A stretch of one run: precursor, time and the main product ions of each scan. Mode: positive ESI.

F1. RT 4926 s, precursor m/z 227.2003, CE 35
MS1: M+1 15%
209.1845 (999), 191.1693 (265), 143.0459 (44), 171.0655 (39), 157.0450 (38), 128.9253 (23)

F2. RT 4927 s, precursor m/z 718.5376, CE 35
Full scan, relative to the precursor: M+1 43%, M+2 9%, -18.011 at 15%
577.5383 (999), 578.5532 (226)

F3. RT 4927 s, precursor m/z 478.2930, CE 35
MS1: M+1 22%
460.3331 (999), 337.2841 (700), 416.8828 (48), 263.1004 (26)

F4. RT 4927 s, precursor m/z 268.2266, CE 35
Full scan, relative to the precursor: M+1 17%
136.0483 (999), 251.1145 (900), 222.0500 (643), 226.9819 (350), 197.9879 (327), 226.2226 (188), 233.1763 (151), 224.1203 (94), 164.8665 (82), 169.8790 (63), 142.0631 (59), 139.1811 (57), 154.0755 (55), 201.1236 (55), 209.2312 (54), 193.2279 (52), 210.0661 (51), 171.8945 (47), 150.1239 (43)

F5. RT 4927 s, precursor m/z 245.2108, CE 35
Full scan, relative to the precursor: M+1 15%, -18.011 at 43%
228.0733 (999), 200.0739 (744), 156.1131 (671), 229.0392 (627), 218.1194 (616), 120.8397 (390), 186.0343 (343), 86.0100 (315), 190.2293 (294), 87.0393 (187)

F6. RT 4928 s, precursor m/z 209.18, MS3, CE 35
191.1786 (999), 135.1592 (99), 109.0287 (54), 164.9791 (37), 149.2035 (35), 120.9098 (33), 123.0086 (23)

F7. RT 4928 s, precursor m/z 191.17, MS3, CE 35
135.0141 (999), 121.0227 (553), 149.0931 (471), 108.9517 (229), 94.9986 (225), 163.0985 (167), 107.0328 (131), 122.9274 (48), 92.9784 (35), 96.8861 (34), 80.8305 (30), 119.2744 (27)

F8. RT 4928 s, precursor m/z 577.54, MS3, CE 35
265.3717 (999), 239.3437 (229), 257.6013 (184), 321.5004 (182), 187.0814 (150), 237.0750 (109), 247.2225 (104), 223.3349 (102), 313.4846 (100), 267.7686 (77), 341.7083 (71), 275.4688 (65), 233.3184 (60), 194.9151 (52), 248.4014 (44)

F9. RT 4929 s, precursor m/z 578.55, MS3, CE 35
239.3083 (999), 265.2354 (933), 266.3004 (591), 321.3496 (481), 247.3403 (438), 341.2685 (410), 279.4236 (390), 503.7156 (385), 179.1036 (274), 322.4841 (251), 297.4132 (228), 339.5704 (204), 267.2260 (192), 240.1869 (169), 237.1429 (98), 521.2955 (98), 209.9988 (87), 222.9579 (75)

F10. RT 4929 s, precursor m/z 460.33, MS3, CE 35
263.3775 (999), 417.6148 (385), 245.2787 (306), 306.2834 (259), 289.0870 (214), 293.0719 (208), 442.2594 (195), 277.3915 (114), 416.9965 (107), 134.7155 (100), 217.0636 (99), 355.0385 (98), 262.7644 (55), 177.0143 (36)

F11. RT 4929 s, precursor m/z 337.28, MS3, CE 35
319.0717 (999), 245.3269 (784), 263.2717 (568), 163.0738 (496), 149.0625 (323), 135.2665 (321), 167.2222 (266), 121.1019 (202), 179.1412 (199), 111.2481 (153), 173.1195 (136), 250.9208 (125), 235.3016 (125), 131.1339 (125), 145.1810 (112), 283.3956 (109), 190.8801 (108), 289.5546 (105), 201.1297 (75), 307.4611 (64), 175.2216 (47), 141.1024 (42)

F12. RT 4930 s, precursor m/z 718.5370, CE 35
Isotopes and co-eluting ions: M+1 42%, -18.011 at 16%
577.5422 (999), 578.5261 (257)

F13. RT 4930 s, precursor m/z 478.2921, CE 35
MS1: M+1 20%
460.3367 (999), 337.3089 (502), 416.9049 (77), 263.0046 (49), 447.8705 (30)

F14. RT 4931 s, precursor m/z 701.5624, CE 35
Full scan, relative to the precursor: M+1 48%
364.3320 (999), 365.2534 (612), 337.4078 (303), 683.4918 (176), 576.6240 (116), 338.3110 (113), 504.7560 (91), 353.2869 (72), 362.1650 (35), 543.2690 (31), 641.6155 (31), 575.5534 (24), 673.6713 (23), 357.2181 (23), 570.3757 (20)

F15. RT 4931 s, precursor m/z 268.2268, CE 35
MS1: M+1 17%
250.2495 (999), 251.2470 (577), 222.1591 (532), 135.9982 (391), 212.2310 (336), 240.1174 (314), 226.8375 (279), 196.0655 (150), 95.0884 (96), 238.2446 (94), 222.9966 (79), 226.1399 (76), 127.9819 (74), 218.9623 (72), 204.0110 (63), 164.1663 (60), 98.1076 (52), 197.1495 (52), 85.8717 (48), 245.0919 (45), 97.1191 (36), 214.9613 (36), 258.7575 (27)

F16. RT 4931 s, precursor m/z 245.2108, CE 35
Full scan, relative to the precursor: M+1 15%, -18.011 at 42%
218.2025 (999), 228.0256 (482), 199.9825 (383), 152.0808 (268), 85.9330 (264), 207.0293 (229), 229.0553 (227), 124.9700 (121), 201.0499 (101), 132.0635 (93), 202.1644 (88), 86.9706 (63), 71.0936 (57), 84.0995 (47)

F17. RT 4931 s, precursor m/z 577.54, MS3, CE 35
239.1075 (999), 503.7478 (422), 238.3490 (406), 247.3657 (374), 283.3536 (217), 265.1918 (217), 177.2401 (190), 264.5798 (148), 221.5382 (147), 321.4369 (143), 219.2442 (142), 191.1469 (135), 293.0795 (94), 237.4813 (77), 261.3257 (70)

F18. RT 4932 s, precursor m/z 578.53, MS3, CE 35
265.2329 (999), 503.5959 (340), 238.7944 (287), 237.1017 (198), 266.4068 (194), 321.4144 (181), 303.1949 (151), 178.3588 (147), 285.1003 (144), 191.0506 (135), 247.1632 (114), 447.5426 (100), 166.9741 (95), 203.2229 (85), 322.3746 (81), 267.1141 (72), 219.3898 (61), 240.1038 (58), 208.9840 (54), 312.3411 (51), 504.6763 (46), 337.3042 (40), 323.3124 (40), 220.9219 (36), 267.7760 (32), 168.8704 (28), 396.4016 (27), 295.2730 (25)

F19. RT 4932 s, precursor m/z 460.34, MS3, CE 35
263.2945 (999), 417.2312 (898), 442.4556 (151), 306.4595 (136), 154.9847 (103), 374.5617 (93), 245.2709 (93), 165.1457 (89), 399.1735 (76), 193.2932 (71), 253.1112 (60), 443.2199 (56), 289.2676 (55), 179.1296 (33), 337.1864 (32), 230.8898 (27)

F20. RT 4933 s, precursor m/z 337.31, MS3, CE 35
245.3076 (999), 319.3639 (805), 263.3093 (516), 147.1150 (264), 157.0578 (213), 167.0069 (195), 179.0474 (189), 142.8434 (185), 135.1290 (173), 133.0632 (166), 108.9674 (140), 195.1696 (137), 136.9035 (116), 173.2768 (112), 244.6731 (89), 277.4769 (89), 106.9465 (81), 230.6598 (76), 219.2859 (76), 301.0426 (74), 148.9837 (71), 161.1337 (67), 209.5014 (61), 123.1731 (51), 307.0900 (45), 163.1080 (44), 188.9677 (44), 191.3356 (41), 201.0627 (41), 158.9559 (41), 259.3019 (40), 185.3391 (38), 154.8171 (37), 180.8215 (36), 273.3859 (33)

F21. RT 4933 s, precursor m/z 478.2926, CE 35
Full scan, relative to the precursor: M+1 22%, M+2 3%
460.2302 (999), 337.3741 (585), 417.1564 (46), 263.2457 (26), 306.2973 (20)

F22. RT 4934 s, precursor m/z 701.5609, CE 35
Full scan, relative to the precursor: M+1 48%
364.2847 (999), 365.4052 (392), 337.1848 (284), 683.1719 (146), 683.8442 (124), 266.3143 (79), 362.2944 (77), 684.6181 (70), 575.5573 (55), 338.2565 (53), 536.1796 (28), 390.3596 (28), 553.5161 (27), 576.6219 (26), 548.9008 (25), 474.6528 (22)

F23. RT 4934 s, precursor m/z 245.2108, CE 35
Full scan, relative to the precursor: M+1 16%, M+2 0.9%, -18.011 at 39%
227.9398 (999), 217.5823 (629), 120.3349 (164), 200.0049 (147)

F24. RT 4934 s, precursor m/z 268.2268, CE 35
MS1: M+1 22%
250.2786 (999), 251.1543 (908), 222.0670 (357), 238.9823 (224), 226.8698 (189), 226.2113 (189), 97.0810 (166), 124.9348 (148), 234.2548 (145), 179.1208 (91), 189.9833 (72)

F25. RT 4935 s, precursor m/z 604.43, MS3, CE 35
265.1092 (999), 266.1868 (503), 248.3815 (307), 340.4987 (288), 526.8083 (200), 339.4243 (149), 209.0014 (72), 322.0703 (68), 531.0089 (57), 204.9695 (50)

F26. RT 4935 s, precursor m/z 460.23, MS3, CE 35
263.2708 (999), 417.2946 (541), 245.2029 (308), 442.4788 (306), 306.4679 (220), 154.8835 (142), 289.2094 (107), 307.2012 (102), 259.4436 (74), 225.9051 (72), 347.1587 (64), 148.7507 (62), 173.0675 (56), 362.3688 (56), 332.6879 (50), 433.3203 (43), 279.1062 (41), 130.3495 (39), 293.8740 (35), 288.1308 (28), 377.9698 (27), 152.9745 (23), 151.0835 (20), 301.7958 (20)

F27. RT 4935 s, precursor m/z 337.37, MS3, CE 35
319.3962 (999), 263.1717 (364), 245.3311 (325), 163.2370 (204), 273.2426 (152), 107.0367 (138), 187.1667 (135), 148.9203 (131), 121.0852 (114), 307.1903 (105), 277.3112 (96), 161.2724 (96), 135.2260 (95), 170.9596 (95), 209.2506 (94), 219.2569 (81), 108.8224 (79), 203.2610 (68), 247.1792 (68), 185.2062 (67), 147.1382 (57), 193.2338 (56), 132.8486 (56), 283.5622 (54), 177.3046 (54), 168.9300 (50), 158.8487 (49), 251.3838 (49), 131.0986 (48), 181.0299 (47), 221.2020 (45), 201.1176 (45), 110.9322 (44), 235.3070 (42), 151.2245 (42), 281.4715 (41)

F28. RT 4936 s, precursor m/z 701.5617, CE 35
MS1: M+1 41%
364.4079 (999), 683.3652 (556), 365.2811 (410), 337.3544 (230), 338.2908 (109), 266.2314 (104), 652.4684 (85), 397.4119 (71), 438.3279 (58), 551.6052 (55), 501.3793 (52), 361.1084 (51), 623.2224 (48), 277.2313 (44), 576.7705 (42), 447.0446 (30)

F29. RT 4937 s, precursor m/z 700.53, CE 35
364.3821 (999), 337.3318 (245), 266.3211 (130), 682.4990 (84), 575.5353 (48), 559.7036 (39), 362.4155 (31), 683.2722 (29), 359.3120 (26), 286.8915 (25), 569.3475 (25), 469.4702 (23), 438.2092 (21)

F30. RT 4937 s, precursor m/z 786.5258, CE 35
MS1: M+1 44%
601.6304 (999), 600.9399 (78), 768.2480 (23), 603.7456 (20), 655.5336 (20)

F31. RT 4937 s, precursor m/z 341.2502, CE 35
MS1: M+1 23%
323.3379 (999), 231.0608 (52), 158.9265 (25), 303.1515 (24), 134.9867 (24), 217.1327 (24)

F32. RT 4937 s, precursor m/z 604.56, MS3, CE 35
266.0105 (999), 247.3027 (644), 306.3731 (577), 396.3363 (530), 339.5167 (281), 303.3040 (173), 512.0847 (130), 530.2191 (109), 284.6423 (106), 322.2913 (89), 248.1207 (56)

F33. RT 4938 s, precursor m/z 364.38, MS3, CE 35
266.4132 (999)

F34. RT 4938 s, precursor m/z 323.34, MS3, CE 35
305.3437 (999), 247.2843 (602), 183.0556 (266), 135.1362 (187), 120.9942 (183), 281.4431 (173), 245.2414 (172), 146.8763 (171), 209.1479 (158), 295.3047 (155), 267.3552 (128), 211.1431 (123), 168.9521 (121), 253.3337 (121), 235.1281 (118), 227.2253 (99), 163.1000 (94), 197.0885 (93), 171.0204 (84), 181.1488 (82), 159.0568 (77), 287.4286 (73), 277.3463 (66), 125.0061 (58), 106.9324 (56), 149.1272 (56), 157.0110 (55), 142.9534 (51), 241.3347 (49), 217.2037 (48), 151.0147 (48), 263.0216 (47), 132.9004 (46), 94.9772 (41), 136.9756 (39), 130.4041 (37)

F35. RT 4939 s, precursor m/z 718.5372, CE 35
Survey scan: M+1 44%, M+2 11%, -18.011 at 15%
577.5074 (999)

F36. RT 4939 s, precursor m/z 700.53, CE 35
364.3532 (999), 337.2259 (242), 683.3353 (91), 575.7664 (60), 682.4996 (56), 362.3615 (41), 615.9637 (37), 555.5021 (26), 428.4407 (22), 646.7241 (20)

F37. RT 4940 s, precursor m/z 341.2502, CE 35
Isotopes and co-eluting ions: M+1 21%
323.2531 (999), 247.2667 (35), 149.0592 (25), 341.2473 (22), 161.0302 (22), 217.0753 (21)

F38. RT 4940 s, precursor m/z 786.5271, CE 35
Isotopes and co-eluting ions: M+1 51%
601.4594 (999), 643.0493 (54), 339.3320 (41), 768.1829 (34), 558.3983 (22)

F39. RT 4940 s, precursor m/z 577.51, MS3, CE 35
265.1902 (999), 485.7894 (372), 574.5601 (348), 313.4929 (225), 419.5473 (209), 239.0749 (146), 429.7733 (146), 314.6355 (102), 321.4161 (90), 323.6342 (79), 340.6326 (75), 503.8337 (74), 293.7393 (62), 266.1678 (53), 290.9818 (28)

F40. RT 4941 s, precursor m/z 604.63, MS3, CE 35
265.2219 (999), 340.3796 (480), 247.3587 (365), 266.3436 (283), 339.2908 (266), 512.7137 (264), 530.6229 (209), 586.8779 (144), 285.5865 (132), 219.2881 (81), 248.2010 (48), 502.7529 (46), 179.1934 (46), 190.9617 (37), 321.5450 (31), 322.2217 (25)

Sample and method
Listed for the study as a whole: food metagenome, blank sample
Mass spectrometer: LTQ-FT (Thermo Fisher Scientific)
Sample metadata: organism: food metagenome; food: Cheeses (processed)
Dataset: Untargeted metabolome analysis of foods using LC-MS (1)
